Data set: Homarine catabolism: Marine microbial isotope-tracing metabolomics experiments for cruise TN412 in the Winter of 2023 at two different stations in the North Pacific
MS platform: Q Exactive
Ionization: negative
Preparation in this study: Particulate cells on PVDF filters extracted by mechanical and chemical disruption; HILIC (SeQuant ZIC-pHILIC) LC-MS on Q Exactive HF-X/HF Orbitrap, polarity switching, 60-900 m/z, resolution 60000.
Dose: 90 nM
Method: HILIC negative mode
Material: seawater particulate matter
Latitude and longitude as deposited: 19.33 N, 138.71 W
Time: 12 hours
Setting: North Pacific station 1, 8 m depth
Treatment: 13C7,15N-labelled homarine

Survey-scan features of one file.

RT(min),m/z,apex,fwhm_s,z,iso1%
19.47,109.040,3.1e5,4,-,-
19.47,107.035,2.9e5,4,-,-
19.66,80.964,6.6e5,57,-,-
19.67,61.987,8.7e5,8,-,-
19.67,106.040,7.3e5,11,-,-
19.69,83.024,3.1e5,12,-,-
19.69,109.040,2.6e5,9,-,-
19.75,116.928,7.0e5,10,-,-
19.77,61.987,8.7e5,5,-,-
19.80,94.979,5.2e5,56,-,-
19.83,61.987,9.2e5,6,-,-
19.83,116.927,7.2e5,14,-,-
20.07,116.928,6.0e5,9,-,-
20.53,116.927,5.9e5,26,-,-
20.61,106.040,5.9e5,7,-,-
20.64,116.927,6.2e5,12,-,-
20.85,116.927,6.1e5,31,-,-
21.04,106.040,4.2e5,5,-,-
21.17,94.979,4.4e5,53,-,-
21.31,106.040,2.6e5,6,-,-
21.50,61.987,7.3e5,12,-,-
21.52,106.040,2.5e5,7,-,-
21.61,135.944,7.0e5,135,-,-
21.82,94.979,4.3e5,34,-,-
21.90,116.927,5.4e5,18,-,-
22.09,106.040,9.2e5,5,-,-
22.09,109.040,3.3e5,10,-,-
22.09,107.035,2.6e5,5,-,-
22.15,83.024,3.7e5,10,-,-
22.22,61.987,4.1e6,4,-,-
22.22,96.959,1.1e6,4,-,-
22.22,100.985,6.8e5,4,-,-
22.22,122.967,4.0e5,4,-,-
22.22,80.916,3.8e5,4,-,-
22.22,162.959,2.9e5,4,-,-
22.22,228.932,2.3e5,6,-,-
22.31,61.001,3.7e5,79,-,-
22.50,135.944,4.2e5,39,-,-
22.99,61.987,8.1e5,45,-,-
23.04,82.029,2.5e5,8,-,-
23.14,109.040,8.6e5,11,-,-
23.15,94.992,2.8e6,267,-,-
23.17,154.971,2.4e5,68,-,-
23.18,61.001,3.9e5,31,-,-
23.23,156.942,2.5e5,45,-,-
23.25,90.970,8.2e5,253,-,-
23.37,61.001,3.1e5,7,-,-
23.48,125.035,3.2e5,14,-,-
23.50,90.970,5.6e5,8,-,-
23.53,122.035,7.7e5,16,-,-
23.53,107.035,7.7e5,17,-,-
23.53,100.985,5.4e5,9,-,-
23.53,86.024,5.1e5,16,-,-
23.55,82.029,6.0e5,17,-,-
23.55,116.928,5.4e5,70,-,-
23.55,120.971,3.9e5,125,-,-
23.55,81.045,3.4e5,20,-,-
23.55,93.008,2.5e5,15,-,-
23.61,90.970,5.1e5,13,-,-
23.63,122.967,3.7e5,13,-,-
23.66,91.029,1.1e6,23,-,-
23.66,122.035,9.3e5,9,-,-
23.66,136.051,8.4e5,26,-,-
23.66,119.024,2.7e5,17,-,-
23.80,91.029,1.6e6,8,-,-
23.81,69.008,5.2e5,17,-,-
23.83,80.964,5.7e5,89,-,-
23.83,200.957,2.3e5,14,-,-
23.86,93.008,4.5e5,19,-,-
23.86,133.040,3.1e5,21,-,-
23.86,160.051,3.0e5,10,-,-
23.88,107.035,1.3e6,26,-,-
23.88,189.078,2.9e5,21,-,-
23.89,84.019,3.2e5,21,-,-
23.92,66.009,8.5e5,15,-,-
23.92,102.989,2.3e5,6,-,-
23.94,110.035,6.8e5,37,-,-
23.94,76.003,2.9e5,14,-,-
23.95,61.996,8.2e5,80,-,-
23.95,135.030,2.7e5,19,-,-
23.97,109.040,4.4e6,36,-,-
23.97,151.051,2.6e5,19,-,-
23.97,372.894,2.5e5,10,-,-
23.98,84.008,3.2e5,22,-,-
23.98,193.073,3.0e5,14,-,-
23.98,138.066,2.8e5,19,-,-
23.98,94.004,2.5e5,19,-,-
24.00,61.115,2.8e5,20,-,-
24.01,61.001,6.0e5,6,-,-
24.01,162.067,3.7e5,20,-,-
24.03,94.979,5.4e5,18,-,-
24.03,187.062,2.9e5,25,-,-
24.03,159.067,2.5e5,30,-,-
24.06,87.044,2.9e5,22,-,-
24.07,98.035,3.2e5,28,-,-
24.09,705.799,6.9e5,29,-,-
24.09,133.051,4.2e5,11,-,-
24.09,178.062,3.3e5,30,-,-
24.09,124.971,3.0e5,23,-,-
24.10,140.977,5.1e6,17,-,-
24.10,568.833,1.3e6,29,-,-
24.10,663.807,1.0e6,25,-,-
24.10,610.824,7.0e5,20,-,-
24.10,127.050,4.1e5,26,-,-
24.10,730.785,2.9e5,17,-,-
24.10,120.019,2.7e5,5,-,-
24.12,162.959,6.8e7,47,1,1
24.12,272.922,3.7e6,40,-,-
24.12,378.886,1.7e6,38,-,-
24.12,189.942,9.0e5,45,-,-
24.12,145.978,4.9e5,26,-,-
24.12,557.842,3.4e5,16,-,-
24.12,93.033,3.0e5,46,-,-
24.13,440.861,2.6e7,38,-,-
24.13,206.950,6.0e6,41,-,-
24.13,643.798,1.6e6,26,-,-
24.13,295.406,1.3e6,33,-,-
24.13,296.908,1.2e6,35,-,-
24.13,580.813,1.1e6,23,-,-
24.13,732.762,6.5e5,22,-,-
24.13,548.827,6.3e5,30,-,-
24.13,480.853,5.7e5,17,-,-
24.13,150.962,4.9e5,42,-,-
24.13,717.447,4.7e5,9,-,-
24.13,695.466,4.5e5,9,-,-
24.13,878.210,4.0e5,9,-,-
24.13,146.035,3.8e5,25,-,-
24.13,115.075,3.4e5,332,-,-
24.13,227.012,3.2e5,20,-,-
24.15,335.900,2.4e6,38,-,-
24.15,666.281,2.0e6,28,-,-
24.15,674.798,1.3e6,26,-,-
24.15,758.753,7.1e5,23,-,-
24.15,145.983,6.1e5,43,-,-
24.15,738.112,5.8e5,10,-,-
24.15,803.405,5.7e5,21,-,-
24.15,708.272,4.7e5,4,-,-
24.15,710.117,4.5e5,7,-,-
24.15,485.855,3.6e5,10,-,-
24.15,179.057,2.8e5,13,-,-
24.15,213.073,2.7e5,22,-,-
24.16,228.932,7.6e7,44,-,-
24.16,188.939,3.2e7,47,-,-
24.16,314.900,5.1e6,34,-,-
24.16,402.872,1.4e6,37,-,-
24.16,205.966,1.2e6,22,-,-
24.16,462.869,5.8e5,27,-,-
24.16,648.453,3.7e5,9,-,-
24.16,128.980,3.2e5,7,-,-
24.16,614.301,2.3e5,8,-,-
24.18,166.957,1.2e7,50,-,-
24.18,80.011,1.8e6,49,-,-
24.19,838.057,1.5e6,23,-,-
24.19,760.753,1.4e6,25,-,-
24.19,389.877,1.3e6,33,-,-
24.19,772.245,9.3e5,25,-,-
24.19,661.452,8.6e5,21,-,-
24.19,527.830,6.7e5,6,-,-
24.19,864.718,6.7e5,16,-,-
24.19,454.353,6.7e5,19,-,-
24.19,508.837,6.6e5,13,-,-
24.19,825.394,5.9e5,20,-,-
24.19,838.392,5.8e5,10,-,-
24.19,177.947,3.2e5,5,-,-
24.19,139.993,3.2e5,19,-,-
24.19,168.972,3.0e5,23,-,-
24.21,294.904,6.1e7,40,-,-
24.21,122.967,2.8e7,51,1,1
24.21,453.851,5.9e6,31,-,-
24.21,791.740,3.7e6,25,-,-
24.21,696.776,2.9e6,24,-,-
24.21,560.317,2.2e6,26,2,59
24.21,229.935,2.0e6,41,-,-
24.21,767.415,2.0e6,17,-,-
24.21,633.795,1.1e6,24,-,-
24.21,420.864,1.0e6,27,-,-
24.21,845.727,6.2e5,20,-,-
24.21,795.414,4.2e5,11,-,-
24.22,312.915,7.4e6,38,1,5
24.22,348.388,4.1e6,32,-,-
24.22,732.093,2.6e6,18,-,-
24.22,813.735,9.6e5,18,-,-
24.22,694.807,8.1e5,12,-,-
24.22,769.771,6.9e5,11,-,-
24.22,803.070,6.5e5,19,-,-
24.22,758.783,6.1e5,31,-,-
24.22,811.762,5.0e5,21,-,-
24.22,644.299,4.0e5,15,-,-
24.22,135.030,3.7e5,4,-,-
24.22,102.989,3.3e5,28,-,-
24.24,506.833,2.0e7,35,-,-
24.24,824.726,1.5e7,30,-,-
24.24,83.024,7.6e6,48,-,-
24.24,368.885,2.7e6,31,-,-
24.24,65.013,2.3e6,10,-,-
24.24,590.815,2.1e6,26,-,-
24.24,65.997,1.4e6,13,-,-
24.24,537.833,1.3e6,28,-,-
24.24,716.789,1.1e6,9,-,-
24.24,161.975,1.1e6,21,-,-
24.24,855.726,6.9e5,25,-,-
24.24,825.061,6.2e5,15,-,-
24.24,315.402,5.9e5,30,-,-
24.24,82.040,4.8e5,15,-,-
24.24,602.809,4.7e5,11,-,-
24.24,94.029,4.0e5,42,-,-
24.24,626.128,3.9e5,14,-,-
24.24,167.960,3.6e5,30,-,-
24.24,100.039,2.8e5,6,-,-
24.25,268.925,2.1e7,40,-,-
24.25,484.851,4.5e6,36,-,-
24.25,202.952,2.8e6,43,-,-
24.25,621.815,1.8e6,26,-,-
24.25,336.902,1.4e6,37,-,-
24.25,256.927,1.2e6,31,-,-
24.25,655.291,9.8e5,12,-,-
24.25,822.752,9.7e5,4,-,-
24.25,752.767,8.5e5,10,-,-
24.25,652.816,6.7e5,13,-,-
24.25,736.799,6.2e5,21,-,-
24.25,878.709,4.5e5,9,-,-
24.25,171.960,4.4e5,33,-,-
24.25,708.273,3.6e5,10,-,-
24.25,760.094,3.5e5,10,-,-
24.25,860.381,3.2e5,13,3,100
24.25,100.003,3.2e5,10,-,-
24.25,155.964,3.1e5,18,-,-
24.27,356.905,1.0e6,39,-,-
24.27,495.842,9.9e5,28,-,-
24.27,296.919,9.8e5,40,-,-
24.27,246.943,7.1e5,34,-,-
24.27,402.885,7.0e5,20,-,-
24.27,789.739,6.6e5,17,3,74
24.27,710.119,5.6e5,11,-,-
24.27,270.929,4.8e5,29,-,-
24.27,676.112,4.2e5,10,-,-
24.27,725.110,3.2e5,15,-,-
24.28,732.428,1.0e6,21,-,-
24.28,792.243,8.8e5,17,-,-
24.28,833.745,6.1e5,18,-,-
24.28,454.853,5.8e5,20,-,-
24.28,767.749,4.8e5,28,-,-
24.28,788.090,4.4e5,14,-,-
24.28,483.867,4.1e5,15,-,-
24.28,507.335,4.0e5,6,-,-
24.28,838.724,3.1e5,10,-,-
24.28,349.390,2.5e5,10,-,-
24.30,367.882,4.6e7,33,-,-
24.30,665.780,1.3e7,28,-,-
24.30,613.800,3.0e6,30,-,-
24.30,844.723,2.6e6,24,-,-
24.30,802.740,2.6e6,24,-,-
24.30,348.888,2.2e6,32,-,-
24.30,825.730,2.0e6,24,-,-
24.30,707.771,1.5e6,26,-,-
24.30,431.868,8.5e5,14,-,-
24.30,873.378,7.4e5,24,-,-
24.30,789.780,5.3e5,16,-,-
24.30,702.792,4.8e5,16,-,-
24.30,816.082,3.6e5,18,-,-
24.30,485.854,3.1e5,16,-,-
24.31,144.975,1.8e7,31,-,-
24.31,546.825,1.1e7,34,-,-
24.31,311.931,1.5e6,18,-,-
24.31,749.762,1.3e6,24,-,-
24.31,190.955,1.3e6,33,-,-
24.31,362.892,1.1e6,35,-,-
24.31,683.775,9.9e5,11,3,78
24.31,165.973,8.8e5,26,-,-
24.31,697.107,7.7e5,9,-,-
24.31,754.418,7.3e5,12,3,88
24.31,61.001,6.8e5,81,-,-
24.31,717.447,5.9e5,14,-,-
24.31,746.756,5.4e5,21,-,-
24.31,515.851,5.1e5,27,-,-
24.31,878.210,4.1e5,12,-,-
24.31,146.979,2.9e5,34,-,-
24.33,100.985,2.8e7,38,1,1
24.33,140.977,5.6e6,28,-,-
24.33,109.040,3.7e6,4,-,-
24.33,277.925,5.5e5,30,-,-
24.33,115.075,3.7e5,43,-,-
24.34,612.797,3.4e7,31,-,-
24.34,559.815,1.6e7,30,-,-
24.34,718.762,1.5e7,25,1,11
24.34,685.775,1.1e7,25,1,9
24.34,632.793,1.1e7,28,-,-
24.34,738.758,7.2e6,26,1,14
24.34,526.828,5.0e6,28,-,-
24.34,683.440,4.1e6,23,-,-
24.34,686.277,2.1e6,23,2,52
24.34,719.264,1.9e6,24,2,84
24.34,877.708,1.7e6,25,-,-
24.34,652.790,1.6e6,32,-,-
24.34,739.260,1.5e6,26,2,68
24.34,666.782,1.3e6,23,-,-
24.34,860.047,1.3e6,21,-,-
24.34,377.902,1.1e6,17,-,-
24.34,825.228,9.7e5,11,-,-
24.34,780.761,8.7e5,22,-,-
24.34,724.774,8.6e5,22,-,-
24.34,727.780,7.8e5,15,-,-
24.34,71.982,6.0e5,19,-,-
24.34,689.453,5.2e5,27,-,-
24.34,90.009,4.2e5,12,-,-
24.34,124.971,3.7e5,15,-,-
24.36,400.868,1.0e8,36,1,5
24.36,347.886,4.5e7,34,-,-
24.36,579.810,1.1e7,30,-,-
24.36,601.806,2.6e6,25,-,-
24.36,580.312,1.9e6,24,-,-
24.36,648.119,1.3e6,24,-,-
24.36,442.865,1.2e6,26,-,-
24.36,547.829,8.5e5,31,-,-
24.36,527.330,7.2e5,29,-,-
24.36,772.747,6.8e5,25,-,-
24.36,768.084,4.2e5,26,-,-
24.36,817.400,4.0e5,21,-,-
24.36,574.820,2.7e5,9,-,-
24.37,334.897,6.1e7,39,-,-
24.37,613.299,2.6e6,25,-,-
24.37,295.907,2.2e6,39,-,-
24.37,271.938,1.5e6,21,-,-
24.37,84.990,8.3e5,30,-,-
24.37,704.107,7.4e5,8,-,-
24.37,845.225,7.2e5,9,-,-
24.37,417.895,7.0e5,14,-,-
24.37,343.897,3.4e5,25,-,-
24.37,682.125,3.0e5,5,-,-
24.37,112.039,2.7e5,16,-,-
24.39,184.967,5.9e6,46,-,-
24.39,754.083,2.3e6,22,-,-
24.39,100.001,9.5e5,32,-,-
24.39,183.983,6.7e5,24,-,-
24.39,128.980,4.4e5,7,-,-
24.39,800.771,4.4e5,27,-,-
24.40,771.744,5.5e6,24,-,-
24.40,368.384,4.3e6,32,-,-
24.40,789.405,1.9e6,23,-,-
24.40,507.836,1.5e6,33,-,-
24.40,441.864,1.4e6,38,-,-
24.40,719.096,1.1e6,4,-,-
24.40,614.801,8.0e5,32,-,-
24.40,866.717,7.7e5,18,-,-
24.40,897.706,6.5e5,26,-,-
24.40,792.744,5.9e5,8,-,-
24.40,468.856,5.8e5,21,-,-
24.42,401.370,5.0e6,32,-,-
24.42,633.294,1.8e6,18,-,-
24.42,826.731,7.2e5,23,-,-
24.42,747.790,6.2e5,26,-,-
24.42,719.430,5.6e5,26,-,-
24.42,269.928,5.3e5,41,-,-
24.42,100.039,3.2e5,38,-,-
24.42,314.918,2.4e5,13,-,-
24.43,654.789,4.2e6,29,-,-
24.43,96.987,3.9e6,41,-,-
24.43,303.909,5.8e5,27,-,-
24.43,602.308,5.1e5,30,-,-
24.43,190.943,5.1e5,41,-,-
24.43,667.285,2.8e5,5,-,-
24.45,164.964,9.7e5,43,-,-
24.45,85.003,6.8e5,43,-,-
24.45,473.860,4.8e5,29,-,-
24.45,138.066,4.4e5,13,-,-
24.45,177.947,3.4e5,13,-,-
24.45,313.918,2.7e5,9,-,-
24.46,76.987,1.7e6,4,-,-
24.46,97.040,1.0e6,29,-,-
24.46,81.045,8.6e5,48,-,-
24.46,157.123,2.6e5,6,-,-
24.48,230.936,1.2e6,42,-,-
24.48,76.003,4.0e5,46,-,-
24.49,109.040,4.1e6,8,-,-
24.49,243.919,2.8e5,6,-,-
24.51,85.040,2.7e5,32,-,-
24.52,96.987,2.9e6,10,-,-
24.54,95.024,1.9e6,24,-,-
24.54,75.008,1.1e6,72,-,-
24.54,111.055,5.9e5,28,-,-
24.54,123.019,5.2e5,26,-,-
24.55,68.013,5.7e6,49,1,4
24.55,106.040,5.3e6,83,-,-
24.55,107.024,1.8e6,42,-,-
24.55,92.024,1.7e6,42,-,-
24.55,65.997,1.4e6,34,-,-
24.55,82.029,1.4e6,22,-,-
24.55,108.019,1.1e6,27,-,-
24.55,69.008,9.9e5,40,-,-
24.55,121.040,9.5e5,37,-,-
24.55,110.035,8.4e5,38,-,-
24.55,137.035,8.2e5,17,-,-
24.55,105.045,8.0e5,48,-,-
24.55,93.008,7.3e5,34,-,-
24.55,114.019,5.8e5,38,-,-
24.55,67.029,4.7e5,41,-,-
24.55,110.024,4.3e5,39,-,-
24.55,141.030,3.4e5,33,-,-
24.55,73.028,2.6e5,40,-,-
24.57,91.029,2.6e6,56,-,-
